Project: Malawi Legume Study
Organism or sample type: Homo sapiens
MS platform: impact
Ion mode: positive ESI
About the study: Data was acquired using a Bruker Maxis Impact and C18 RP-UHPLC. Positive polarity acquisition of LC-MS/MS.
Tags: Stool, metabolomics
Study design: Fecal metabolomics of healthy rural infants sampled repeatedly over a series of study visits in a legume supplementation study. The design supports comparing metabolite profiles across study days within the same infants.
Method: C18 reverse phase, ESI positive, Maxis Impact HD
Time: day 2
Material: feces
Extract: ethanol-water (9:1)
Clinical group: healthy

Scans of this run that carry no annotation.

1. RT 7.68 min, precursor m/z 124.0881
84.0468,0.02|124.0887,1.00

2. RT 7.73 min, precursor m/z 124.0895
83.0607,0.03|115.9646,0.01|124.0888,1.00

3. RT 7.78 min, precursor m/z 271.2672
85.1067,0.26|89.0586,0.28|97.1024,0.22|113.1373,0.22|137.1378,0.25|145.0770,0.25|173.1585,0.26|184.8843,0.23|201.1860,0.44|215.1948,0.31|
230.1473,0.64|231.1254,0.30|233.1397,0.21|271.2680,1.00

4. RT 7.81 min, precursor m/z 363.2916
149.0222,0.67|149.9500,0.25|149.9804,0.25|176.9712,0.39|201.1697,0.43|218.2023,0.31|226.9537,0.71|227.0862,0.36|236.9949,0.48|333.3261,0.35|
347.2899,0.42|361.1522,0.40|361.2586,0.42|363.2905,1.00

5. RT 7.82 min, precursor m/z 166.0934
84.0452,0.04|107.0623,0.09|109.0402,0.03|120.0816,0.10|124.0883,1.00|125.0746,0.09|126.0794,0.03|148.0912,0.06|149.0870,0.04|151.0136,0.04

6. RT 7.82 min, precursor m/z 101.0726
83.0852,0.05|98.0067,0.09|101.0718,1.00

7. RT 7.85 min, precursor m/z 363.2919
83.0862,0.18|90.9762,0.11|113.1371,0.11|127.1124,0.14|145.0309,0.13|150.9814,0.13|158.9677,0.19|184.8889,0.11|203.1102,0.11|205.1557,0.13|
219.1387,0.14|223.1353,0.13|226.9553,0.30|363.2915,1.00

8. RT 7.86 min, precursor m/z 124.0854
83.0623,0.02|96.0819,0.01|96.8779,0.01|107.0636,0.01|124.0886,1.00

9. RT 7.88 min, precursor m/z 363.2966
90.9789,0.26|158.9663,1.00|206.1195,0.28|211.1201,0.30|226.9203,0.28|268.3087,0.26|296.8760,0.21|333.3415,0.26|334.3403,0.29|345.3191,0.26

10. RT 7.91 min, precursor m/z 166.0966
83.0576,0.03|84.0429,0.06|107.0617,0.03|109.0781,0.03|120.0853,0.04|122.0736,0.04|124.0883,0.61|125.0869,0.10|126.0707,0.03|148.0795,0.04|
149.0927,0.04|166.1004,1.00

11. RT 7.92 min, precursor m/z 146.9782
103.0504,0.08|104.0448,0.20|119.0882,0.05|119.9846,0.06|123.9670,1.00|130.0109,0.11|146.9811,0.24

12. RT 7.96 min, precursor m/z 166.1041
84.0470,0.03|120.0837,0.03|121.0857,0.03|123.0631,0.05|124.0887,1.00|124.1160,0.04|125.0861,0.06|137.0753,0.02|140.1138,0.05|149.0787,0.02|
166.1006,0.98

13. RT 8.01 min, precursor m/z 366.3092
130.0680,0.62|139.1157,0.55|156.0855,0.57|184.8897,1.00|189.0290,0.57|191.0019,0.74|216.9081,0.64|223.0943,0.83|237.1036,0.60|243.0970,0.57|
257.0556,0.74|279.1617,0.55|293.1367,0.57|308.6708,0.55

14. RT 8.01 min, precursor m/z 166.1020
84.0467,0.12|85.0416,0.04|103.0584,0.03|107.0625,0.04|108.0072,0.02|108.0405,0.04|108.0670,0.05|120.0819,0.08|124.0888,0.69|125.0906,0.06|
126.0723,0.03|148.0901,0.03|151.0101,0.03|166.0996,1.00

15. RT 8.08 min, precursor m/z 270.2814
82.9457,0.02|85.0993,0.02|139.1006,0.03|148.0866,0.03|152.0785,0.04|158.0917,0.02|163.1446,0.02|179.1098,0.03|198.0843,0.02|213.0858,0.02|
217.2041,0.04|230.1445,0.09|252.2700,0.02|270.2833,1.00

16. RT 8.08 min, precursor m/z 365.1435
80.9480,0.04|101.0715,0.03|109.0750,0.03|110.1494,0.03|147.0536,0.04|184.0718,0.03|251.0496,0.03|263.2384,0.03|266.1610,0.03|308.0822,0.03|
335.1401,0.03|360.3439,0.04|363.1940,0.06|365.1426,1.00

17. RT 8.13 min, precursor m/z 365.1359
100.1125,0.69|101.0715,0.67|113.1329,1.00|140.0695,0.97|145.8265,0.67|153.0200,0.89|184.8873,0.78|196.1093,0.75|206.0856,0.89|223.2053,0.78|
309.1410,0.92|323.1505,0.69|334.3412,0.67|363.1468,0.69

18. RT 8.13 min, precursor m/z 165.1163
81.0434,0.06|83.0644,0.06|84.0442,0.06|97.0805,0.05|107.0642,0.08|119.9746,0.07|120.0840,0.07|124.0896,1.00|125.0709,0.15|136.1007,0.05|
147.0933,0.06|148.0912,0.04|148.1154,0.05|165.1139,0.40

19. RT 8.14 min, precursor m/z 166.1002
84.0274,0.04|122.0821,0.03|124.0581,0.03|124.0876,0.93|125.0786,0.08|133.0860,0.04|148.0886,0.13|149.0877,0.06|150.0640,0.03|166.0995,1.00

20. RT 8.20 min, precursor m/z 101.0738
83.0819,0.04|90.0019,0.03|99.0085,0.05|101.0719,1.00

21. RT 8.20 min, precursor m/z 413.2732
80.9484,0.06|101.0700,0.04|123.0479,0.06|175.1513,0.06|216.9303,0.06|244.9008,0.05|297.1727,0.08|301.1548,0.07|321.2006,0.06|345.2420,0.06|
410.3306,0.06|411.2324,0.10|411.3503,0.06|413.2739,1.00

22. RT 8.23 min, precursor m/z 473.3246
173.0351,0.12|249.0693,0.53|276.0339,0.07|295.0331,0.09|305.1360,0.50|306.1337,0.19|361.1974,1.00|362.1965,0.41|414.1554,0.08|417.2599,0.79|
418.2692,0.36|422.6537,0.08|471.3363,0.44|473.3198,0.80

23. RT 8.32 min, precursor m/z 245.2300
97.0786,0.06|104.0106,0.06|105.0693,0.05|118.0503,0.06|124.0419,0.05|124.0897,1.00|148.0880,0.09|184.8908,0.08|189.1069,0.08|189.1702,0.06|
245.2286,0.14

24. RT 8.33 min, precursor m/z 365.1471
93.0521,0.25|100.1117,0.25|101.0632,0.33|106.0832,0.38|125.0802,0.30|158.9686,0.59|184.0776,0.32|226.9549,1.00|252.1327,0.25|264.2383,0.30|
330.0770,0.25|363.1509,0.48|363.1887,0.44|363.2848,0.26

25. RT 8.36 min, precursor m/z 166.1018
82.0298,0.03|83.0613,0.08|84.0469,0.05|99.0449,0.04|107.0606,0.07|108.0497,0.03|117.9632,0.03|124.0882,0.95|125.0867,0.07|126.0967,0.03|
128.1020,0.06|148.0905,0.09|148.1144,0.03|166.1003,1.00

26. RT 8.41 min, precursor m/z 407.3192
173.9957,0.06|190.0236,0.08|200.8989,0.09|266.9832,0.08|268.9999,0.08|270.9754,0.07|275.1334,0.07|333.2838,0.07|337.1118,0.09|337.1718,0.09|
346.1642,0.08|349.2150,0.09|405.1840,0.09|407.3136,1.00

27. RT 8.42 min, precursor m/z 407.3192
123.0801,0.04|132.9944,0.07|181.0231,0.04|251.1342,0.06|270.2346,0.05|325.1528,0.04|333.2809,0.05|336.2240,0.04|337.0999,0.04|349.1948,0.04|
391.3141,0.04|405.2261,0.05|405.3611,0.04|407.3186,1.00

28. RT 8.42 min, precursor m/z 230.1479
148.0859,0.44|149.0728,0.72|171.0367,0.61|171.9908,0.72|173.1041,0.61|182.1302,0.56|183.8414,0.61|184.8950,0.97|186.1103,0.72|189.0858,0.51|
190.0945,0.74|191.1287,0.67|203.9962,1.00|213.0939,0.85

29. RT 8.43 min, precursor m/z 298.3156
86.1078,0.03|97.1055,0.05|149.1313,0.03|184.8916,0.17|185.8934,0.07|187.1745,0.03|219.2201,0.03|240.2410,0.05|252.8893,0.03|282.2911,0.03|
283.1819,0.03|296.2400,0.04|298.3155,1.00

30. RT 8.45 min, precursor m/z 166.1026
81.0444,0.02|84.0434,0.02|85.0423,0.02|107.0632,0.08|121.0934,0.03|124.0894,0.66|125.0722,0.11|125.0880,0.07|125.1114,0.03|141.0728,0.02|
148.0901,0.08|149.0931,0.02|150.0524,0.02|166.1011,1.00
